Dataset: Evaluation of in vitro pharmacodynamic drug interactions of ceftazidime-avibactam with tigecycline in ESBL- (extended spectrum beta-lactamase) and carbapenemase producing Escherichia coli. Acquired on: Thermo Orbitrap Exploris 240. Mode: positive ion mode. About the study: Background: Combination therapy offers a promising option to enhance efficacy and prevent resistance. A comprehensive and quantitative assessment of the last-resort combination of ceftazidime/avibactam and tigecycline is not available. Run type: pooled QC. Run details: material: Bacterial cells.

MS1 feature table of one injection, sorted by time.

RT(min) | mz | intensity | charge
15.89 | 166.0860 | 5.7e6 | -
15.90 | 526.2976 | 4.3e6 | 1
15.90 | 263.6526 | 1.3e6 | 2
15.92 | 90.0548 | 3.3e6 | -
15.92 | 84.0806 | 7.3e5 | -
15.93 | 166.0860 | 5.5e6 | -
15.93 | 123.0843 | 1.0e6 | -
15.95 | 179.1282 | 5.2e6 | 2
15.95 | 375.2728 | 1.4e6 | -
15.96 | 246.1809 | 1.4e6 | 1
15.96 | 396.2578 | 7.3e5 | -
15.98 | 86.0963 | 5.8e6 | -
15.98 | 72.0806 | 3.4e6 | -
15.98 | 90.0548 | 3.2e6 | -
15.98 | 147.1126 | 2.9e6 | -
15.98 | 381.2240 | 2.5e6 | 1
15.98 | 374.2598 | 8.4e5 | -
15.98 | 191.1156 | 8.3e5 | -
15.98 | 461.3076 | 7.3e5 | 1
16.00 | 225.1443 | 6.2e5 | 1
16.00 | 483.2611 | 5.8e5 | 2
16.09 | 90.0548 | 3.0e6 | -
16.12 | 402.2819 | 5.2e6 | 1
16.13 | 201.6446 | 4.1e6 | 2
16.15 | 284.1714 | 1.4e6 | 1
16.18 | 118.0860 | 4.4e6 | -
16.18 | 234.0605 | 1.8e6 | 1
16.21 | 86.0962 | 6.3e6 | -
16.21 | 166.0860 | 5.7e6 | -
16.21 | 90.0548 | 3.5e6 | -
16.21 | 120.0653 | 2.3e6 | -
16.21 | 74.0599 | 9.5e5 | -
16.24 | 674.8381 | 9.6e5 | -
16.24 | 461.3076 | 8.8e5 | 1
16.27 | 72.0806 | 3.0e6 | -
16.27 | 369.1256 | 8.3e5 | 1
16.29 | 675.3397 | 5.9e5 | 1
16.30 | 309.1716 | 8.7e5 | 2
16.30 | 320.6921 | 6.1e5 | 2
16.33 | 388.2914 | 1.2e6 | 1
